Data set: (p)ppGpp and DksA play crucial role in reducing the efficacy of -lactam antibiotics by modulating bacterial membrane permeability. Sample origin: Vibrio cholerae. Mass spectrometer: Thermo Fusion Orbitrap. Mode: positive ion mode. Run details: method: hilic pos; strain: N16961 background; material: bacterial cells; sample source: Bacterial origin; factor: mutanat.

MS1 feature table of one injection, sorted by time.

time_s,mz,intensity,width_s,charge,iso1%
311,882.4992,7.6e3,28,-,-
311,504.5494,6.7e3,30,-,-
311,600.4726,6.1e3,30,-,-
311,904.3894,5.7e3,25,-,-
311,850.5511,5.6e3,16,-,-
311,506.5464,5.3e3,32,-,-
311,606.4653,4.5e3,14,-,-
311,690.3798,4.5e3,14,-,-
312,410.6233,2.9e4,55,-,-
312,412.6206,2.5e4,55,-,-
312,396.6466,2.2e4,64,-,-
312,304.2999,2.1e4,28,-,-
312,274.2741,1.5e4,27,-,-
312,300.1918,1.2e4,30,-,-
312,225.1961,1.2e4,105,-,-
312,134.1176,9.2e3,7,-,-
312,910.3809,8.0e3,18,-,-
312,885.4574,7.7e3,36,-,-
312,616.4471,7.3e3,52,-,-
312,604.4677,7.3e3,50,-,-
312,622.4390,6.9e3,41,-,-
312,345.7385,6.8e3,48,-,-
312,522.5208,6.4e3,46,-,-
312,172.8514,6.0e3,55,-,-
312,676.4030,5.8e3,39,-,-
312,878.5046,5.6e3,30,-,-
312,929.3131,5.6e3,18,-,-
312,495.6010,5.3e3,52,-,-
312,685.2038,4.3e3,18,-,-
314,226.1914,4.8e4,7,-,-
314,144.1020,4.3e4,11,-,-
314,320.7167,3.4e4,66,-,-
314,159.1128,2.6e4,9,-,-
314,470.5792,2.6e4,62,-,-
314,305.2687,2.0e4,305,-,-
314,544.5117,1.6e4,41,-,-
314,141.1023,1.6e4,7,-,-
314,482.5587,1.0e4,32,-,-
314,222.7960,9.7e3,43,-,-
314,84.0809,9.7e3,94,-,-
314,620.4417,9.1e3,41,-,-
314,298.7258,8.4e3,23,-,-
314,292.9936,7.3e3,9,-,-
314,582.4763,6.6e3,14,-,-
314,300.7231,6.6e3,25,-,-
314,296.7287,6.5e3,50,-,-
314,512.5636,5.0e3,20,-,-
314,490.5481,4.9e3,36,-,-
314,508.5441,4.7e3,32,-,-
314,913.3391,4.6e3,14,-,-
316,481.4002,6.0e4,7,1,35
316,113.1074,3.1e4,18,-,-
316,235.2016,2.7e4,7,-,-
316,172.1696,1.7e4,7,-,-
316,260.1605,1.5e4,12,-,-
316,378.6752,1.3e4,55,-,-
316,285.2286,1.3e4,11,-,-
316,140.0683,1.3e4,11,-,-
316,152.0706,8.4e3,20,-,-
316,694.3740,7.9e3,46,-,-
316,324.7114,7.5e3,80,-,-
316,192.1747,7.1e3,105,-,-
316,178.1227,6.5e3,69,-,-
316,908.3843,6.0e3,23,-,-
316,474.5739,5.6e3,44,-,-
316,871.4808,5.2e3,16,-,-
316,370.6611,4.9e3,27,-,-
318,479.1874,3.4e4,9,-,-
318,219.1340,1.6e4,18,-,-
318,452.6077,1.4e4,59,-,-
318,517.1431,1.2e4,18,-,-
318,374.6557,6.2e3,27,-,-
318,580.4789,4.9e3,34,-,-
320,133.0319,3.8e4,11,-,-
320,339.2755,3.2e4,9,-,-
320,148.0427,2.4e4,12,-,-
320,102.0373,2.0e4,12,-,-
320,454.6051,1.4e4,53,-,-
320,156.9840,1.1e4,59,-,-
320,372.6584,9.9e3,32,-,-
320,104.0530,9.0e3,11,-,-
320,164.0706,8.4e3,9,-,-
320,191.8871,7.6e3,46,-,-
320,692.3768,7.6e3,52,-,-
320,520.5236,6.5e3,30,-,-
320,430.6170,6.3e3,29,-,-
320,867.4859,5.9e3,18,-,-
320,172.1526,5.1e3,57,-,-
320,388.3423,4.4e3,30,-,-
321,302.1962,3.5e4,7,-,-
321,775.8549,2.5e4,7,-,-
321,777.8522,2.3e4,7,-,-
321,756.9230,2.2e4,9,-,-
321,752.9286,2.2e4,11,-,-
321,255.2067,1.4e4,7,-,-
321,117.1387,1.4e4,114,-,-
321,199.0012,1.3e4,48,-,-
321,757.8837,1.1e4,11,-,-
321,162.1125,9.7e3,9,-,-
321,152.1071,9.4e3,9,-,-
321,805.7343,8.1e3,9,-,-
321,376.6781,8.0e3,55,-,-
321,302.7456,7.6e3,64,-,-
321,178.9717,7.3e3,9,-,-
321,537.1655,6.4e3,7,-,-
321,170.1288,5.5e3,44,-,-
321,839.6045,5.0e3,20,-,-
321,273.1672,5.0e3,44,-,-
321,282.7519,4.5e3,32,-,-
323,194.9456,2.6e4,12,-,-
323,232.9016,2.4e4,11,-,-
323,306.8342,2.1e4,12,-,-
323,162.0761,2.1e4,12,-,-
323,216.9276,2.0e4,11,-,-
323,290.8603,1.9e4,12,-,-
323,286.1762,1.9e4,18,-,-
323,268.8783,1.6e4,11,-,-
323,158.1176,1.4e4,12,-,-
323,382.7642,9.2e3,12,-,-
323,308.8318,8.2e3,12,-,-
323,283.2245,8.1e3,114,-,-
323,456.6965,8.0e3,9,-,-
323,588.5879,7.8e3,7,-,-
323,438.7253,6.5e3,9,-,-
323,611.1853,5.6e3,34,-,-
323,198.0073,5.4e3,7,-,-
325,208.1445,2.9e4,7,-,-
325,297.2399,1.4e4,193,-,-
325,364.7928,9.7e3,13,-,-
325,380.7668,9.4e3,11,-,-
325,221.0423,9.1e3,7,-,-
325,109.0761,7.7e3,291,-,-
327,473.2647,6.0e4,18,1,22
327,452.3596,2.6e4,7,-,-
327,453.1675,2.5e4,13,-,-
327,189.1234,6.9e3,18,-,-
327,309.2466,6.3e3,119,-,-
327,886.5241,6.0e3,13,-,-
329,434.3127,6.0e4,14,1,26
329,414.2154,4.6e4,13,1,16
329,138.0550,3.2e4,11,-,-
329,315.0178,2.7e4,9,-,-
329,306.9956,1.4e4,16,-,-
329,297.1591,1.4e4,7,-,-
329,261.0880,1.1e4,7,-,-
329,299.0439,1.1e4,14,-,-
329,388.9504,8.7e3,16,-,-
329,246.1449,6.8e3,13,-,-
329,260.8965,6.0e3,9,-,-
329,184.1808,4.9e3,43,-,-
330,198.0761,4.0e4,9,-,-
330,228.0867,3.7e4,9,-,-
330,148.0969,2.6e4,9,-,-
330,267.2180,2.0e4,7,-,-
330,396.9022,1.2e4,14,-,-
330,565.4436,1.1e4,7,-,-
330,118.1227,9.7e3,39,-,-
330,248.0611,8.1e3,12,-,-
330,665.3171,6.9e3,14,-,-
330,525.2807,5.8e3,21,-,-
330,191.1040,5.3e3,37,-,-
330,373.2333,5.1e3,9,-,-
332,198.0873,2.7e4,9,-,-
332,148.0605,2.0e4,14,-,-
332,193.9980,1.6e4,11,-,-
332,560.4857,1.4e4,18,-,-
332,546.5090,1.2e4,55,-,-
332,224.7931,9.5e3,48,-,-
332,331.1977,9.2e3,14,-,-
332,526.5406,9.1e3,62,-,-
332,155.0816,8.4e3,7,-,-
332,155.1179,5.9e3,16,-,-
334,129.1023,6.5e4,9,-,-
334,215.1390,5.5e4,11,-,-
334,165.0546,2.7e4,9,-,-
334,268.1656,1.5e4,11,-,-
334,593.3659,1.1e4,14,-,-
334,119.0162,1.0e4,11,-,-
334,183.0615,9.9e3,36,-,-
334,530.5351,8.7e3,37,-,-
334,257.9930,7.0e3,7,-,-
334,343.2246,6.8e3,25,-,-
334,548.5064,6.4e3,50,-,-
334,141.0659,5.9e3,21,-,-
334,205.0860,5.6e3,64,-,-
336,272.2465,5.1e4,7,2,35
336,202.1802,4.0e4,16,1,12
336,244.1656,2.6e4,14,-,-
336,136.0757,2.4e4,9,-,-
336,543.4860,1.9e4,7,-,-
336,148.0394,1.3e4,9,-,-
336,203.0217,9.5e3,9,-,-
336,98.9189,9.1e3,68,-,-
336,278.1963,6.9e3,12,-,-
336,187.1264,5.5e3,59,-,-
336,230.8101,4.4e3,23,-,-
337,346.1973,4.8e4,14,-,-
337,175.1441,3.3e4,7,-,-
337,322.9696,3.2e4,16,-,-
337,205.1183,2.1e4,11,-,-
